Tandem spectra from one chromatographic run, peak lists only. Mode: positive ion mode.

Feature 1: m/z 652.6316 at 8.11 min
59.063 15
263.246 1
264.271 1
337.273 2
339.289 1
355.286 2
355.318 2
379.276 2
407.314 1
435.343 1
547.473 1
575.506 1
576.569 5
594.561 1
594.573 1
603.523 1
617.547 4
634.610 3
650.549 1
652.633 100

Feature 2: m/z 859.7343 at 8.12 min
184.074 17
801.682 100
859.734 14

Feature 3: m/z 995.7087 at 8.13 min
184.074 12
801.682 100
995.711 23

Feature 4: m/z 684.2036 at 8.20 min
73.048 1
147.066 1
207.033 2
221.085 4
225.044 1
266.997 2
281.052 3
295.101 1
324.981 1
341.017 17
355.070 11
359.027 1
400.985 2
429.085 29
475.003 1
489.055 2
684.201 100

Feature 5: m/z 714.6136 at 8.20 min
95.088 2
163.146 3
175.151 2
339.291 43
341.284 2
341.298 11
341.324 12
363.293 2
369.347 44
412.371 9
413.339 7
415.318 9
415.341 9
439.348 14
440.338 5
441.346 19
551.518 21
605.544 18
661.591 3
661.624 24
679.549 14
679.576 31
679.600 52
679.645 9
697.574 6
697.602 30
714.613 100

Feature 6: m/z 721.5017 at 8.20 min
59.062 5
100.113 1
101.117 1
184.076 2
263.250 1
579.549 1
580.530 10
719.216 1
721.502 100

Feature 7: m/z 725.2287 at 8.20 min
59.063 24
195.034 13
324.910 1
425.324 2
427.012 11
445.021 3
542.513 1
603.032 10
621.032 21
643.518 7
643.550 2
665.015 2
666.481 3
667.494 2
725.226 100

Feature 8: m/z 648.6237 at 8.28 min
118.086 2
252.265 7
262.243 3
262.263 1
263.258 10
264.269 13
265.261 3
265.285 3
266.287 1
280.267 7
281.266 3
282.277 5
284.294 2
298.272 4
590.326 3
600.608 2
612.603 2
612.622 2
618.601 4
630.615 55
631.549 2
648.626 100

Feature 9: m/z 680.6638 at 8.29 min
59.062 23
427.011 4
427.039 3
439.218 2
495.261 17
551.325 17
551.351 8
593.602 4
603.031 3
607.396 23
607.438 3
621.025 6
621.049 5
662.629 6
663.450 100
680.658 21

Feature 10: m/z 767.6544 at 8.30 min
59.062 6
184.071 4
184.085 1
185.074 1
237.077 1
626.551 1
707.575 3
767.648 100

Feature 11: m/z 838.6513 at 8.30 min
184.074 3
654.610 11
655.616 47
778.606 12
779.609 100

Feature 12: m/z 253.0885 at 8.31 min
59.063 44
88.937 3
114.953 2
116.968 64
134.978 6
152.989 2
195.036 100
253.089 12

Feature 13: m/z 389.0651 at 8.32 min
116.968 27
134.978 4
195.036 100
371.055 19
389.064 6

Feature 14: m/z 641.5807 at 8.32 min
59.062 20
59.070 4
195.037 35
196.047 5
253.085 10
253.101 2
254.088 6
264.262 4
265.271 7
282.278 10
300.292 13
301.285 3
371.050 13
389.059 11
427.333 3
565.082 5
565.114 7
605.627 8
606.531 10
606.551 18
606.584 9
623.624 100

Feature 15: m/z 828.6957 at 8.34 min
184.073 23
185.076 2
264.269 3
384.380 1
618.620 2
630.616 9
632.642 1
648.623 10
655.611 1
666.641 1
770.603 2
779.611 1
780.623 1
810.676 30
811.635 1
815.701 4
816.697 3
817.698 3
818.714 2
828.690 100

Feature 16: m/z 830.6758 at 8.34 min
184.073 99
185.077 22
186.075 6
264.269 10
620.636 5
630.612 5
631.632 11
632.620 36
640.605 12
648.628 6
649.607 7
649.641 7
650.630 36
650.655 6
654.623 7
668.652 30
689.584 7
764.598 11
772.624 100
778.576 5
778.616 10
779.612 5
787.544 18
812.685 92
821.717 15
822.721 12
823.664 51
824.667 7

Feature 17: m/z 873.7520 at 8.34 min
184.074 18
815.696 100
873.750 14

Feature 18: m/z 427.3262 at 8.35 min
104.110 1
118.919 1
136.932 1
162.947 12
178.999 1
180.955 2
184.077 2
222.017 5
232.990 2
240.029 2
262.983 1
264.270 9
265.269 1
286.697 1
295.202 2
308.213 1
324.323 1
376.390 1
406.338 1
409.317 1
409.386 1
412.316 1
418.321 24
418.826 3
421.289 1
427.327 100

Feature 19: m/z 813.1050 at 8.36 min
184.074 75
252.268 2
264.268 29
282.283 3
602.604 4
614.616 15
615.636 4
626.590 2
630.602 4
632.635 41
633.639 12
650.638 12
654.635 5
751.580 4
778.597 3
779.600 2
787.658 5
788.675 6
794.686 100
795.678 19
808.555 4
809.606 5
809.641 5
810.651 3

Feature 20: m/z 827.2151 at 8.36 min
184.073 49
185.076 3
654.614 14
655.615 10
778.603 30
779.611 29
815.699 100
816.701 91
817.712 4

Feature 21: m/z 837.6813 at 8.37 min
654.613 12
778.605 24
834.990 1
837.677 100

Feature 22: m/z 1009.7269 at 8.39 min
184.073 12
815.698 100
1009.724 23

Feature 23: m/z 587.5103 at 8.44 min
59.063 33
195.035 17
240.237 3
313.280 9
314.286 9
393.291 6
552.505 100
570.486 2
587.516 70

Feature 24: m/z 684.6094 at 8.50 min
70.067 2
88.077 54
282.276 8
300.298 4
318.308 4
341.031 2
355.068 3
368.388 3
411.312 6
495.402 3
619.523 18
630.625 2
648.634 50
666.642 100
682.443 3

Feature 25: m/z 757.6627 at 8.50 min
59.063 9
184.073 5
295.194 1
296.200 1
313.271 1
323.227 2
324.225 2
370.223 1
459.331 1
484.384 1
552.504 1
574.464 1
575.471 1
635.491 1
635.517 1
636.490 3
637.490 11
637.522 2
655.496 1
680.559 1
695.494 1
695.525 2
696.509 3
697.519 34
698.495 3
722.643 1
757.664 100

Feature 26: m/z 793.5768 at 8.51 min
116.969 6
195.036 100
196.040 32
197.042 7
493.394 6
494.392 9
604.536 4
733.475 3
793.582 40

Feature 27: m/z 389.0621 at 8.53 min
116.968 27
134.979 3
195.036 100
371.054 20
389.065 7

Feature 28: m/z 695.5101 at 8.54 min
264.270 4
295.195 9
313.208 2
323.226 17
341.237 4
369.234 1
379.249 2
397.262 2
579.449 2
580.533 51
593.509 1
635.489 41
653.512 1
678.522 1
695.511 100

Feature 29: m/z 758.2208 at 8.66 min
147.065 2
149.044 1
184.072 7
207.031 1
221.084 3
267.001 1
281.050 16
295.102 1
299.061 2
326.966 1
341.018 7
355.068 5
359.028 1
415.034 6
429.087 9
503.104 12
755.791 1
758.219 100

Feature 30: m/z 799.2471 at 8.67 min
59.063 10
184.074 2
217.018 38
393.035 2
411.046 65
587.055 4
605.073 21
781.069 1
799.244 100

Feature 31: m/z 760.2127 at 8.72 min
147.067 1
184.073 26
185.077 1
221.086 2
223.080 1
281.049 7
282.054 3
283.049 5
341.024 3
342.020 1
343.015 3
355.067 2
356.073 2
357.071 2
371.058 4
372.056 5
415.038 1
416.026 1
417.038 2
429.090 2
430.092 2
431.085 4
503.111 3
504.106 2
505.103 8
565.081 2
566.084 2
760.217 100

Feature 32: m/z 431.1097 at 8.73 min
116.968 14
134.979 2
195.036 64
237.084 100

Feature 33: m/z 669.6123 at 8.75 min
59.062 28
264.271 4
265.266 3
282.277 5
283.281 6
300.285 7
301.293 4
318.298 3
319.301 2
368.383 3
369.389 2
633.632 15
634.585 6
651.644 100
658.610 8

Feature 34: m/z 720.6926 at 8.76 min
59.063 10
184.073 4
369.347 2
473.324 1
482.397 1
579.535 18
605.549 1
621.635 1
644.635 4
660.642 2
662.622 1
662.649 1
703.589 1
720.691 100

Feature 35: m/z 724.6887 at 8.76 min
59.062 13
147.113 2
161.134 5
250.258 1
264.271 5
265.268 2
282.278 3
369.352 21
370.355 2
371.351 5
429.361 4
601.620 8
603.022 10
607.623 2
609.554 3
618.608 6
618.632 9
619.624 38
621.025 4
621.042 12
625.638 8
636.630 1
637.618 8
637.652 1
661.520 2
671.462 1
707.595 16
724.688 100

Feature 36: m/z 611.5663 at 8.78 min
59.060 2
327.287 6
340.275 10
341.306 15
576.519 3
593.546 100
611.563 3

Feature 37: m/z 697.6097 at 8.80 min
59.063 20
100.112 1
135.117 1
147.116 2
161.134 1
175.151 1
204.180 2
258.227 1
293.212 4
294.216 4
311.222 6
312.226 3
369.352 32
370.354 47
580.530 4
582.542 10
618.594 1
618.627 2
621.626 1
679.654 3
680.569 12
697.605 100

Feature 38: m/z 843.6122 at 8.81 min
59.063 10
184.073 16
825.726 1
840.909 1
843.610 100

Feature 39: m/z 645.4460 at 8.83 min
341.304 10
342.309 23
343.312 27
344.315 14
401.221 2
608.560 3
609.566 5
610.571 76
628.585 4
645.442 100

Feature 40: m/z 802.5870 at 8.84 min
184.072 21
185.079 2
267.269 10
341.304 54
359.314 80
427.250 100
483.385 22
767.551 5
785.558 15
802.589 22

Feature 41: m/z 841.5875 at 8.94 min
184.072 3
217.018 54
647.554 100
841.582 81

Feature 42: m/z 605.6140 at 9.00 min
59.063 3
81.072 2
133.084 2
195.034 3
217.018 100
218.018 15
264.268 5
265.272 6
271.206 2
411.045 78
411.378 4
412.050 21
587.579 6
588.534 2

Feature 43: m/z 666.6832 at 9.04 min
59.063 8
266.281 3
278.283 11
279.288 19
280.291 7
296.295 4
297.300 3
369.350 31
618.650 3
630.648 7
631.559 3
648.656 100
666.679 87

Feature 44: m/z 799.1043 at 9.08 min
217.018 56
393.036 3
411.047 100
587.062 6
605.076 29
799.104 20

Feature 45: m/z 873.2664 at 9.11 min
59.063 5
184.074 5
195.036 1
873.262 100

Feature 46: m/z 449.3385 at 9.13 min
59.063 100
59.084 3
116.969 3
195.034 19
196.040 6
197.043 6
253.094 5
254.095 6
255.093 7
330.940 2
372.051 4
387.088 4
419.314 3
432.898 3
449.337 99

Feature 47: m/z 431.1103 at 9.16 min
116.968 15
134.975 2
195.036 66
237.084 100
431.113 10

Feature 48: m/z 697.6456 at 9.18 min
59.063 100
59.962 3
282.276 10
339.283 15
340.291 17
341.312 18
342.302 6
369.333 6
369.364 4
370.349 6
370.360 31
426.366 4
580.539 7
582.506 5
582.543 59
638.467 5
652.635 16
661.665 16
662.612 26
679.658 22
679.681 44
679.702 13
680.587 30
695.459 3

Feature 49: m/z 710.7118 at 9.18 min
59.063 12
123.120 1
369.359 1
411.347 14
437.356 2
439.343 1
439.382 4
465.390 5
465.414 1
467.408 6
493.423 17
521.455 16
523.215 1
549.478 1
634.642 2
652.640 1
652.666 2
675.628 2
692.694 1
693.591 2
708.353 1
708.425 1
710.713 100

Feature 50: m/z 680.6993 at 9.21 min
59.062 13
264.272 2
367.341 3
369.350 18
383.325 2
383.339 2
427.011 2
439.201 2
495.264 15
551.329 14
565.548 2
607.390 24
621.041 2
622.639 3
645.571 6
662.669 12
663.452 71
663.572 4
678.536 2
680.699 100

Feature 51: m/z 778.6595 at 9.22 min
193.017 3
209.012 2
221.047 14
237.041 7
239.057 2
461.294 4
473.330 22
489.321 3
491.338 9
719.463 2
725.608 9
731.586 4
743.620 84
760.640 3
761.634 17
778.658 100

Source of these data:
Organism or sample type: Homo sapiens
Study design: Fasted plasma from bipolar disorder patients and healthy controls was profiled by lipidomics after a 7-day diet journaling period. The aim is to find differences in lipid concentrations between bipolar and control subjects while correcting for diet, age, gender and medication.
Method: positive mode QTOF
Clinical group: bipolar disorder (type I)
Material: fasted plasma
Title: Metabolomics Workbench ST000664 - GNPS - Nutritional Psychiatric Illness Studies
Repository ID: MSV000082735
